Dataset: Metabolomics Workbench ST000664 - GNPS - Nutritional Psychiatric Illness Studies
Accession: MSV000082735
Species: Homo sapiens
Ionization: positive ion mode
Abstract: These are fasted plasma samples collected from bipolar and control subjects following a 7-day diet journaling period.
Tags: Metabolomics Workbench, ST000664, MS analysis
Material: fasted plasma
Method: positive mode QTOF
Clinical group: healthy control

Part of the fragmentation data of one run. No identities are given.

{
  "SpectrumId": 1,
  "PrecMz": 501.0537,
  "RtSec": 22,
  "MZ": [340.031,179.032,287.032,177.035,338.030,181.029,342.031,285.035,286.757,289.020,395.026,288.755,394.761,393.045,234.028,232.034,393.023,230.040,394.881,88.060,114.888,71.036],
  "RelativeIntensity": [100,91,66,46,40,40,37,36,15,14,12,10,9,8,8,8,7,4,4,3,3,3]
}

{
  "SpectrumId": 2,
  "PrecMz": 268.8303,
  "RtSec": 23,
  "MZ": [112.896,186.994,104.993,268.830],
  "RelativeIntensity": [100,56,49,13]
}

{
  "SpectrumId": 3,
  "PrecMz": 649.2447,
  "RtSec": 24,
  "MZ": [649.243,299.142,301.116,292.873,136.940,255.111,531.214,316.925,429.164,308.855,234.916,551.207,218.945,112.894,550.778,294.877,114.893,452.947,331.129,302.130,332.892,631.216],
  "RelativeIntensity": [100,26,25,15,11,10,10,10,9,9,8,8,8,7,7,7,7,7,7,6,6,6]
}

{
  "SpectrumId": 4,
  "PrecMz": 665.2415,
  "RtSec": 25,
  "MZ": [665.248,315.128,605.231,529.207,647.224,587.209,294.868,136.941,302.946,387.092,292.880,234.922,316.913,112.897,564.925,138.939,547.213,390.839,472.862,461.162,310.860,566.759],
  "RelativeIntensity": [100,32,26,22,16,16,16,15,15,13,13,12,12,11,11,10,10,9,9,8,8,8]
}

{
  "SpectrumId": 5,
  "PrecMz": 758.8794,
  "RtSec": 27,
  "MZ": [758.873,316.919,578.899,480.918,300.942,562.925,218.945,398.917,660.901,136.941,234.913,594.867,496.897,562.767,480.950,414.894,699.135,464.772,660.733,488.813,382.947,660.779],
  "RelativeIntensity": [100,69,56,42,41,34,32,30,24,19,19,18,17,15,14,12,12,11,10,10,9,9]
}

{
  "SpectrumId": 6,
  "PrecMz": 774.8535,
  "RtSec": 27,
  "MZ": [594.876,316.918,496.905,774.854,480.922,578.912,300.946,676.885,578.894,136.940,414.893,332.886,218.941,234.914,398.926,714.736,676.853,176.880,292.882,676.919,610.880,594.967],
  "RelativeIntensity": [100,98,81,79,40,38,36,32,31,27,22,20,20,17,17,12,11,10,10,9,9,9]
}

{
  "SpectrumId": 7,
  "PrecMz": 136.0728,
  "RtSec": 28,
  "MZ": [136.074,119.015,109.012,65.041,77.043,109.020],
  "RelativeIntensity": [100,14,14,7,6,5]
}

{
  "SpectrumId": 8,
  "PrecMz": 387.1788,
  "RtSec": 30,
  "MZ": [105.071,387.177,69.034,121.067,160.895,281.106,103.055,119.056,304.972,85.028,305.072,79.057,119.045],
  "RelativeIntensity": [100,98,7,6,4,4,3,3,3,3,3,2,2]
}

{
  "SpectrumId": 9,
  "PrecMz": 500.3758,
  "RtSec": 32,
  "MZ": [500.375,483.351,175.132,117.091,233.173,59.052,291.217,447.343,349.256,465.364,387.176,429.327],
  "RelativeIntensity": [100,59,11,10,9,8,5,3,3,2,2,1]
}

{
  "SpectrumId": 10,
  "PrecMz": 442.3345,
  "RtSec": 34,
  "MZ": [425.309,442.336,117.089,59.052,175.133,233.170,405.971,425.360,327.292,117.106,193.143,405.942,115.076,339.002,99.076,404.752],
  "RelativeIntensity": [100,68,15,14,13,9,5,5,4,4,3,3,3,2,2,2]
}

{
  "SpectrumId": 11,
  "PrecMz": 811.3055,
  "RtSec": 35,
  "MZ": [425.134,435.316,414.219,811.310,434.309,436.316],
  "RelativeIntensity": [100,21,10,10,10,9]
}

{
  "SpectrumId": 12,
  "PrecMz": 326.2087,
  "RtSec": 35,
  "MZ": [326.209,309.236,268.211,309.178,59.061,207.103,147.078,88.084],
  "RelativeIntensity": [100,12,11,9,8,5,2,2]
}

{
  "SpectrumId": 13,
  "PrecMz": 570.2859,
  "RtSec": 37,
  "MZ": [195.035,570.282,116.969,535.404,134.981,376.273],
  "RelativeIntensity": [100,97,11,3,3,2]
}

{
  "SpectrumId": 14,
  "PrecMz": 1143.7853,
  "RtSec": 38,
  "MZ": [393.285,768.533,376.258,751.507,1143.780],
  "RelativeIntensity": [100,78,57,30,19]
}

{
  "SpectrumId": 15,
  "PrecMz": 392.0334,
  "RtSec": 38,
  "MZ": [332.045,376.258,357.262,271.949,375.255,149.032,331.042,374.231,157.053,308.205,288.064,269.047,225.050,357.302,85.032,301.141,208.044,113.061,375.279,288.045,270.036,251.036],
  "RelativeIntensity": [100,52,22,22,15,14,13,12,12,11,11,10,9,9,9,8,7,7,6,5,5,5]
}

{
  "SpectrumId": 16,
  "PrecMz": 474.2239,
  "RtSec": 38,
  "MZ": [59.063,414.202,88.078,474.221,279.230,60.066,432.202,414.240,413.956,375.318,105.077,421.324,398.170,297.245,387.188,457.367,421.341,377.266,376.247,375.251,291.116],
  "RelativeIntensity": [100,83,22,16,13,11,8,6,6,5,4,4,4,3,3,3,3,3,3,3,2]
}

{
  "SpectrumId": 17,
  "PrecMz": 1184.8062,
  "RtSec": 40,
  "MZ": [434.311,809.563,1184.811],
  "RelativeIntensity": [100,33,16]
}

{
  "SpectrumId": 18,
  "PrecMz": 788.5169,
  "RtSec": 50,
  "MZ": [788.513,779.995,133.086,786.008,291.233,728.189,177.110,221.145,217.103,780.043,247.202,243.153,766.479,335.248,175.101,458.297,353.213,279.163,87.055,89.063,247.230,398.234],
  "RelativeIntensity": [100,11,3,2,2,2,2,2,2,1,1,1,1,1,1,1,1,1,1,1,1,1]
}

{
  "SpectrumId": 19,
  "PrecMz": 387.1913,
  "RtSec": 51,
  "MZ": [387.195,370.186,314.122,331.134,175.019,313.122,275.064,231.083,83.050,227.049,257.062,369.317,327.076,59.063,57.074,258.046,193.054,370.221,266.955],
  "RelativeIntensity": [100,97,82,64,45,28,22,10,10,9,8,8,7,5,4,3,3,3,2]
}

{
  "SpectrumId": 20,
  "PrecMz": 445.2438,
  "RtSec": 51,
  "MZ": [445.243,59.063,427.308,399.326,364.329,410.328,392.324,385.303,385.160,195.033,384.956,296.990],
  "RelativeIntensity": [100,25,7,4,4,4,3,2,2,2,1,1]
}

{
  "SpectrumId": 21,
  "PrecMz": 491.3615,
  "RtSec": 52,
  "MZ": [491.363,392.255,308.187,455.344,100.114,308.205,374.239,374.253,433.355,195.039,59.062,473.379,431.141,431.249,224.133,152.985,57.072],
  "RelativeIntensity": [100,93,14,13,12,10,9,8,7,6,6,6,5,5,3,2,2]
}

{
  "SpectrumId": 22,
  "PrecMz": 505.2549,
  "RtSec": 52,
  "MZ": [505.257,449.154,393.096,59.062,428.887,447.185,289.181,444.978,406.956,283.188,318.914,195.032,447.221,187.154],
  "RelativeIntensity": [100,17,16,9,8,7,5,4,4,3,3,1,1,1]
}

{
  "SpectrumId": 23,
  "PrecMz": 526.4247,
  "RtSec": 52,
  "MZ": [526.428,491.372,509.379,473.355,327.201,249.190,455.347,381.262,473.377,249.176,267.194,363.254,453.173,453.157,437.343,434.141,427.349,133.089,406.231,381.286,333.245,309.219],
  "RelativeIntensity": [100,100,64,41,39,25,18,15,15,14,13,12,11,10,9,9,9,8,8,7,7,6]
}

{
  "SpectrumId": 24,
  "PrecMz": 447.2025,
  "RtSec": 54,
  "MZ": [447.203,195.036,429.332,253.090,391.143,353.190,387.320,401.345,411.340,371.044,59.062,411.258,297.125,165.030,319.943,411.318,116.969,429.886,98.985,389.067,429.900,353.172],
  "RelativeIntensity": [100,66,47,30,25,21,15,15,14,14,13,12,12,9,8,7,6,6,6,6,5,5]
}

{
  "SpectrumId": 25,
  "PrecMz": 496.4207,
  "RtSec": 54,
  "MZ": [496.418,283.175,479.327,479.355,461.340,479.152,327.105,425.325,461.372,479.183,479.412,133.085,177.109,433.311,89.058,461.312,459.864,433.372,322.228,443.376,255.167,59.063],
  "RelativeIntensity": [100,42,22,20,17,14,14,14,13,11,10,9,8,7,7,6,6,5,5,5,4,3]
}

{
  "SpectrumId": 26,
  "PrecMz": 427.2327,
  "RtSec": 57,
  "MZ": [427.234,59.063,233.108,232.988,409.327,195.026,391.311,262.981,233.126,391.169,391.303,363.345,363.321,223.159,344.984,340.183,373.315,115.077],
  "RelativeIntensity": [100,39,19,16,14,12,9,6,6,5,5,5,4,4,3,3,2,1]
}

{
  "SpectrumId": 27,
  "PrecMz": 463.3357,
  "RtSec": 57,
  "MZ": [59.063,376.255,445.331,195.034,430.122,417.360,403.156,376.279,342.048,161.132,427.315,403.118,399.338,233.127,109.103,88.080],
  "RelativeIntensity": [100,62,22,13,11,11,10,10,10,9,7,7,7,5,4,2]
}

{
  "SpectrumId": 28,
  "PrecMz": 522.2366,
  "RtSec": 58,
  "MZ": [449.144,393.083,337.024,260.990,505.187,505.220,466.177],
  "RelativeIntensity": [100,36,10,6,3,2,2]
}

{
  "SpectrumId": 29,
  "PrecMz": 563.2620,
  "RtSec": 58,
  "MZ": [563.263,503.301,59.062,319.180,527.287,195.033,503.318,485.277,403.125,382.950],
  "RelativeIntensity": [100,26,17,7,5,5,5,5,1,1]
}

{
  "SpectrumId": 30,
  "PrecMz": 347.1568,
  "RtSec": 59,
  "MZ": [347.161,91.056,198.127,181.099,302.970,215.077,199.017,195.035,285.019,241.169,59.063,303.048,237.111,165.068,138.998,285.992,166.995,59.072,60.062],
  "RelativeIntensity": [100,38,26,14,7,6,6,6,5,5,4,4,3,3,3,2,1,1,1]
}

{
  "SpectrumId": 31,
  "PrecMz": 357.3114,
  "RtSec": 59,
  "MZ": [59.062,357.308,296.943,340.369,239.144,298.944,296.995,217.015,256.952,239.134],
  "RelativeIntensity": [100,84,62,34,14,8,8,7,4,4]
}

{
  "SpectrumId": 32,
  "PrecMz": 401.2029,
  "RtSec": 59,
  "MZ": [59.063,296.959,214.949,340.947,289.074,258.149,240.129,340.973,258.896,207.151,270.261,239.139,240.149],
  "RelativeIntensity": [100,37,24,18,14,13,13,12,11,7,5,5,3]
}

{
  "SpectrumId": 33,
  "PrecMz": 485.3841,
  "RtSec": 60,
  "MZ": [450.369,432.355,468.374,404.365,390.350,414.331,414.359,403.350,467.374,483.823,368.315,317.274,264.200,248.213,432.396,372.350,190.162,81.073,119.085,201.168,450.402,388.314],
  "RelativeIntensity": [100,100,72,59,37,36,30,22,12,9,8,7,7,6,6,6,6,5,4,4,4,4]
}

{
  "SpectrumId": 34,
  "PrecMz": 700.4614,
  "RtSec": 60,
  "MZ": [700.464,691.944,291.226,247.207,177.113,698.242,195.034,347.301,221.154,335.252,265.187,692.438,640.268,133.092,299.185,221.137,89.060,199.125],
  "RelativeIntensity": [100,11,7,5,4,4,3,2,2,1,1,1,1,1,1,1,1,1]
}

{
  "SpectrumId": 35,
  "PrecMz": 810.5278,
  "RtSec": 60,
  "MZ": [810.527,616.179,802.002,807.926,177.129,133.086,557.150,291.228,748.211,247.200,131.070,273.227,87.052,346.019,704.274,175.115],
  "RelativeIntensity": [100,40,11,4,3,3,3,2,1,1,1,1,1,1,1,1]
}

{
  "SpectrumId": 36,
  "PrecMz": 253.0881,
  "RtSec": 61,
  "MZ": [195.035,116.967,59.063,253.087,134.978,88.939,114.954,152.987],
  "RelativeIntensity": [100,56,34,12,5,3,3,2]
}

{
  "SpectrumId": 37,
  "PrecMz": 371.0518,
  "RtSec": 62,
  "MZ": [315.133,59.063,116.966,195.041,175.017,371.047,268.261,353.062,268.247,266.995,328.272,195.032,147.117,129.061],
  "RelativeIntensity": [100,64,43,34,30,23,22,20,17,17,14,11,3,3]
}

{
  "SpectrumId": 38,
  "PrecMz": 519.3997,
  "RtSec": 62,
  "MZ": [184.073,501.312,185.074,398.977,519.402,104.105,502.219,397.131,195.036,125.000,166.062,104.112,483.377,86.100,422.382,414.961,105.108,501.373,446.163,184.101,355.096],
  "RelativeIntensity": [100,46,24,12,11,11,11,10,10,9,6,6,5,5,5,5,5,4,3,3,3]
}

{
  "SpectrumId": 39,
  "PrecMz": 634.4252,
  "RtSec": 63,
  "MZ": [634.429,625.913,133.087,574.341,175.106,291.228,177.112,89.060,300.141,195.038,247.203,265.161,255.160,291.246,287.175,71.089,625.891,625.941,237.145,177.127,352.752,87.048],
  "RelativeIntensity": [100,9,6,6,5,5,4,4,3,3,3,2,2,2,2,2,2,2,2,1,1,1]
}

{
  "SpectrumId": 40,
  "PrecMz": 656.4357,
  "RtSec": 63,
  "MZ": [656.438,647.925,654.337,133.089,247.200,584.892,647.958,385.305,647.901,131.076,648.419,621.457,235.151,621.420,596.248,89.061,177.131,458.429,291.231,291.246,221.137,117.090],
  "RelativeIntensity": [100,19,8,7,6,5,5,4,4,3,3,3,3,2,2,2,2,2,2,2,1,1]
}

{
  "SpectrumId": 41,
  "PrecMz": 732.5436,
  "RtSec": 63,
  "MZ": [732.548,715.512,175.131,715.484,715.553,59.051,291.228,233.175,349.266,117.094,349.254,101.096,547.332,133.103,57.037],
  "RelativeIntensity": [100,22,11,7,5,5,3,3,2,2,2,1,1,1,1]
}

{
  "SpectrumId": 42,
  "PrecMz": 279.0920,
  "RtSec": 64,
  "MZ": [98.976,279.091,158.996,201.046,159.032,149.023,219.052,219.020,177.005,173.048,177.044,219.091,205.083,116.984,121.028],
  "RelativeIntensity": [100,92,76,43,41,33,19,7,6,6,6,5,4,3,2]
}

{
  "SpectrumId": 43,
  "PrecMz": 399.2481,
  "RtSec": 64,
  "MZ": [399.245,338.970,256.963,299.158,279.031,199.074,381.324,339.003,321.215,269.176,59.065,196.922,346.289,336.912,309.282,101.097,57.073,83.088,220.982,214.951,174.944,339.155],
  "RelativeIntensity": [100,95,67,31,25,22,17,15,7,6,6,6,6,5,5,5,5,4,4,4,4,4]
}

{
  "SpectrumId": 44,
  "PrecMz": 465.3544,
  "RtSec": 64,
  "MZ": [447.352,429.341,411.318,447.330,377.261,59.063,385.283,401.356,195.050,429.315,339.000,333.245,448.119,404.971,361.233,293.209,430.348,411.299,405.223,349.096,135.116,119.085],
  "RelativeIntensity": [100,67,44,38,37,33,32,30,23,23,20,20,17,17,16,14,11,11,11,10,10,9]
}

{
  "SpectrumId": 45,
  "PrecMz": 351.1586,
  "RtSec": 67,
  "MZ": [277.082,193.066,351.162,333.298,233.063,244.935,319.219,262.993,176.080,250.989,232.981,202.092,133.029],
  "RelativeIntensity": [100,69,69,25,23,21,18,16,13,5,5,5,4]
}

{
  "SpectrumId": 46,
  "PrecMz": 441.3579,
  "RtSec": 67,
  "MZ": [441.364,405.337,423.359,377.347,424.256,321.217,216.947,387.335,359.313,387.320,405.322,383.306,381.333,201.161,149.021,214.861,214.883,57.072,135.108,423.331,214.947,59.065],
  "RelativeIntensity": [100,68,56,50,39,39,32,21,21,19,16,16,16,15,13,12,12,10,9,8,8,6]
}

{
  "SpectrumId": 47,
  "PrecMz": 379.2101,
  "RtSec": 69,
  "MZ": [214.952,258.977,100.111,149.025,258.956,256.969,154.930,101.114,196.941,318.992,280.085,275.004,195.040,55.057,280.102,232.967,71.088,154.952,116.966,83.086,296.962,198.950],
  "RelativeIntensity": [100,49,34,33,27,27,17,16,13,8,8,8,6,6,5,5,4,4,3,3,3,2]
}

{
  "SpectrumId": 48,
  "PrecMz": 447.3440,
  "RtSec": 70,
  "MZ": [195.035,447.341,253.086,429.339,371.055,149.024,116.967,59.063,389.055,243.138,429.296,141.089,389.076,133.066],
  "RelativeIntensity": [100,84,54,36,25,19,18,15,9,7,7,5,4,4]
}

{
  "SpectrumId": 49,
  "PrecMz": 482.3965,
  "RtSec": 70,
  "MZ": [184.074,447.346,482.390,465.362,429.332,283.174,411.329,401.338,419.345,279.235,465.388,383.338,464.336,125.000,317.245,303.239,289.221,429.357,95.085,401.356,104.109,387.323],
  "RelativeIntensity": [100,95,85,63,42,40,28,20,12,12,9,9,9,7,7,7,7,7,6,6,5,5]
}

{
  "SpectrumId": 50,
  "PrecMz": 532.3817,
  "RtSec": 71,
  "MZ": [532.380,515.354,403.236,277.212,133.084,233.190,321.240,473.198,121.065,89.059,209.116,165.090,315.184,271.166,195.031,177.116,147.083,473.154,472.282,359.218,221.134],
  "RelativeIntensity": [100,33,11,10,5,3,3,3,3,3,2,2,2,1,1,1,1,1,1,1,1]
}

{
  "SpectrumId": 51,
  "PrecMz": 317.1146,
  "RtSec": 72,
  "MZ": [317.113,256.966,300.253,282.243,196.921,264.233,196.953,282.260,98.974,299.141,274.974,67.057,300.219,299.208,170.167,150.131,59.063,57.073,264.249],
  "RelativeIntensity": [100,76,26,20,20,12,10,10,10,6,6,6,4,4,3,3,3,3,2]
}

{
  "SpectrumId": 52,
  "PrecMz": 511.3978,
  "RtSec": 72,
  "MZ": [476.380,390.976,458.359,440.348,493.400,390.958,494.389,232.996,304.859,59.063,195.035,232.984,494.216,430.372,277.259,249.192,93.069,475.402,457.360,274.263],
  "RelativeIntensity": [100,75,57,54,54,40,27,19,14,13,11,9,9,8,7,6,6,4,4,3]
}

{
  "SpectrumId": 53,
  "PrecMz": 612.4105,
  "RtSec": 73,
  "MZ": [595.158,612.408,539.100,335.179,223.050,279.109,565.135,133.087,603.895,483.026,610.452,552.349,184.067,89.062,124.082,247.213,291.232,121.068,604.409,592.298,254.242,193.040],
  "RelativeIntensity": [100,79,36,21,14,12,8,8,8,7,5,5,4,4,4,4,4,3,3,3,3,3]
}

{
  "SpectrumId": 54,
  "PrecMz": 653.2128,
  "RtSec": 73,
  "MZ": [653.213,593.292,59.063,593.264,532.944,314.983,473.211],
  "RelativeIntensity": [100,13,9,7,2,2,1]
}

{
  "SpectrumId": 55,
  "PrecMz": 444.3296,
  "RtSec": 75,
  "MZ": [444.329,427.301,315.180,165.090,121.063,277.218,133.085,427.228,233.185,209.118,89.061,177.115,409.340,233.204,321.244,185.134,363.319,245.214,57.074,314.178,147.087,339.005],
  "RelativeIntensity": [100,70,48,11,10,8,7,5,4,3,3,3,3,3,2,2,2,2,2,2,2,2]
}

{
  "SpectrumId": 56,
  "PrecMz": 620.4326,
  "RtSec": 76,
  "MZ": [620.434,603.406,558.276,558.297,133.085,319.190,491.270,277.222,491.292,502.260,89.063,233.188,560.278,560.375,177.112,521.363,521.334,603.448,585.397,184.069,321.191,119.094],
  "RelativeIntensity": [100,25,14,13,6,4,4,4,4,4,4,3,3,2,2,2,2,2,2,1,1,1]
}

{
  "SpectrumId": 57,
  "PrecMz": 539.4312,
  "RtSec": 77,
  "MZ": [455.166,417.290,503.414,479.301,504.411,240.101,104.105,521.414,504.442,195.035,522.415,337.277,522.381,502.270,502.322,319.217,521.400,504.390,371.175,457.390,184.070,393.288],
  "RelativeIntensity": [100,58,58,54,50,43,42,41,41,38,36,33,30,29,29,28,27,26,25,22,21,21]
}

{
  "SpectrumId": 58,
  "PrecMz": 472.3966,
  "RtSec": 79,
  "MZ": [455.370,395.348,419.349,391.356,401.340,377.337,437.356,367.359,319.258,373.345,263.233,281.247,436.391,135.117,337.267,245.234,275.272,418.375,265.233,279.231,97.104,293.244],
  "RelativeIntensity": [100,93,79,61,51,37,31,18,12,10,9,9,9,9,8,7,7,7,6,6,4,4]
}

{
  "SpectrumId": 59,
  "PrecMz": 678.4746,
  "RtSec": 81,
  "MZ": [678.474,661.447,618.300,291.231,133.086,247.205,558.286,177.113,89.061,335.252,502.263,317.248,618.245,165.092,309.193,455.184,175.096],
  "RelativeIntensity": [100,17,13,5,2,2,2,1,1,1,1,1,1,1,1,1,1]
}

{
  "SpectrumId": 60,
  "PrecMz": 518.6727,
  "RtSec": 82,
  "MZ": [501.391,184.072,468.757,500.296,483.373,455.184,312.296,459.247,104.106],
  "RelativeIntensity": [100,73,61,53,52,40,33,20,7]
}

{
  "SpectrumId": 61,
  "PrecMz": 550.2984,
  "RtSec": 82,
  "MZ": [542.315,477.219,533.248,185.074,491.281,104.107,515.373,195.044,491.258,533.368,515.409,184.070,483.247,533.269,119.077,533.421,161.012,59.062,145.098,119.087,186.077,353.199],
  "RelativeIntensity": [100,99,94,83,70,65,62,50,50,42,41,40,40,31,25,21,17,12,11,10,9,8]
}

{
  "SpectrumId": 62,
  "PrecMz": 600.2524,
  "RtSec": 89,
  "MZ": [600.257,479.186,518.322,542.314,59.063,459.249,540.241,483.244,583.460,415.247,547.434,313.273,540.220,583.440,538.236,565.430,497.190,343.188,519.453,146.981,459.276,538.191],
  "RelativeIntensity": [100,28,25,13,13,8,7,6,4,3,3,3,3,3,3,2,2,2,2,2,2,2]
}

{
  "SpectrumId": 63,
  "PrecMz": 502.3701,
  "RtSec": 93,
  "MZ": [502.370,485.342,359.206,291.232,133.085,247.204,361.275,165.091,121.065,177.113,89.060,209.117,443.273,335.255,315.183,484.274],
  "RelativeIntensity": [100,62,20,9,5,5,4,4,4,3,3,2,2,2,1,1]
}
